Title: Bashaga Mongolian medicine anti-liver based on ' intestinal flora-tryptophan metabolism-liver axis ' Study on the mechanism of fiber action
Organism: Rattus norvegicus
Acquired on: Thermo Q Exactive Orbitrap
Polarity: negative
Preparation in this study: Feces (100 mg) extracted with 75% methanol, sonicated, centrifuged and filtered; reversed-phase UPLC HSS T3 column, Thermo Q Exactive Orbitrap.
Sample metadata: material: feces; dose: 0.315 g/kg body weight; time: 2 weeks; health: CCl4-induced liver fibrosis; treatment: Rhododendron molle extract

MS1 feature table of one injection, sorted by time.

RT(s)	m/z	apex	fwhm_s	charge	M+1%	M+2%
70	518.9103	3.1e5	8	-	-	-
70	321.8981	3.1e5	11	-	-	-
70	216.9683	2.9e5	11	-	-	-
70	533.8878	2.8e5	8	-	-	-
70	458.8688	2.6e5	11	-	-	-
70	310.9335	2.5e5	8	-	-	-
70	535.8850	2.5e5	8	-	-	-
70	378.9073	2.4e5	8	-	-	-
70	234.9346	2.4e5	11	-	-	-
70	384.9232	2.2e5	11	-	-	-
70	503.8664	2.2e5	8	1	42	48
70	443.9089	2.2e5	11	-	-	-
70	406.9099	2.1e5	8	-	-	-
70	413.8642	2.1e5	13	-	-	-
70	278.9147	2.0e5	11	-	-	-
70	460.8677	2.0e5	8	-	-	-
70	292.9292	1.9e5	8	-	-	-
70	147.9726	1.9e5	13	-	-	-
70	414.8615	1.8e5	8	-	-	-
70	534.8696	1.8e5	8	-	-	-
70	434.8657	1.7e5	8	-	-	-
70	131.9776	1.7e5	13	-	-	-
70	200.9733	1.7e5	8	-	-	-
70	266.9245	1.7e5	8	-	-	-
70	377.9114	1.6e5	8	-	-	-
70	459.8700	1.6e5	13	-	-	-
70	428.8407	1.6e5	13	-	-	-
70	307.9238	1.6e5	11	-	-	-
70	405.8636	1.5e5	11	-	-	-
70	293.9039	1.3e5	11	-	-	-
70	422.8854	1.3e5	8	-	-	-
70	444.9097	1.3e5	6	-	-	-
70	133.9223	1.3e5	11	-	-	-
70	322.9408	1.2e5	15	-	-	-
70	251.9249	1.2e5	8	-	-	-
70	435.8818	1.1e5	8	-	-	-
70	436.8963	1.1e5	8	-	-	-
70	519.8430	1.0e5	8	-	-	-
70	303.9116	9.9e4	13	-	-	-
70	392.8965	9.7e4	8	-	-	-
70	102.9873	7.0e4	13	-	-	-
70	273.9105	6.9e4	15	-	-	-
72	164.9628	5.3e5	11	-	-	-
72	293.9438	4.8e5	11	-	-	-
72	270.9431	4.5e5	11	1	26	90
72	131.9831	4.1e5	13	-	-	-
72	156.9618	2.6e5	15	-	-	-
72	276.9135	2.2e5	13	-	-	-
72	164.9339	1.9e5	13	-	-	-
72	236.9318	1.7e5	11	-	-	-
72	300.9535	1.6e5	11	-	-	-
72	256.9636	1.3e5	11	-	-	-
72	406.8764	1.2e5	8	-	-	-
72	286.9205	1.1e5	11	-	-	-
72	178.9479	9.0e4	11	-	-	-
72	232.9234	8.7e4	15	-	-	-
72	200.9518	8.0e4	17	-	-	-
72	185.9029	7.5e4	13	-	-	-
72	296.8768	7.4e4	8	-	-	-
72	474.8475	3.4e4	15	-	-	-
74	100.9322	2.5e5	19	-	-	-
74	470.9035	2.0e5	9	-	-	-
74	426.9312	1.7e5	11	-	-	-
74	454.9260	1.2e5	8	-	-	-
74	117.9178	8.5e4	21	-	-	-
74	186.9725	6.6e4	17	-	-	-
74	142.9824	4.8e4	17	-	-	-
74	120.9535	4.1e4	19	-	-	-
77	340.9459	4.8e5	9	-	-	-
77	173.9252	3.8e5	13	-	-	-
77	116.9196	3.2e5	19	-	-	-
77	408.9336	3.2e5	6	-	-	-
77	129.9351	3.0e5	13	-	-	-
77	356.9212	2.7e5	6	-	-	-
77	457.8730	2.2e5	13	-	-	-
77	622.8498	1.9e5	13	-	-	-
77	197.9015	1.8e5	11	-	-	-
77	275.0559	7.9e4	6	-	-	-
77	128.9667	4.2e4	9	-	-	-
79	243.9557	5.6e5	9	-	-	-
79	129.9746	5.6e5	9	-	-	-
79	228.9630	4.6e5	9	-	-	-
79	508.8688	4.3e5	9	-	-	-
79	343.8915	3.9e5	9	-	-	-
79	259.9295	3.1e5	7	-	-	-
79	264.9342	2.6e5	11	-	-	-
79	145.9485	2.3e5	9	-	-	-
79	362.9405	2.0e5	11	-	-	-
79	327.0658	2.0e5	9	-	-	-
79	196.9461	1.7e5	7	-	-	-
79	258.9168	1.5e5	7	-	-	-
79	342.8777	1.5e5	7	-	-	-
79	248.9591	1.3e5	15	-	-	-
79	145.0972	1.2e5	11	-	-	-
79	192.9281	1.1e5	11	-	-	-
79	429.8513	1.1e5	13	-	-	-
79	113.9249	1.1e5	21	-	-	-
79	216.9368	6.4e4	7	-	-	-
79	184.9152	5.6e4	9	-	-	-
81	190.9276	4.0e5	13	-	-	-
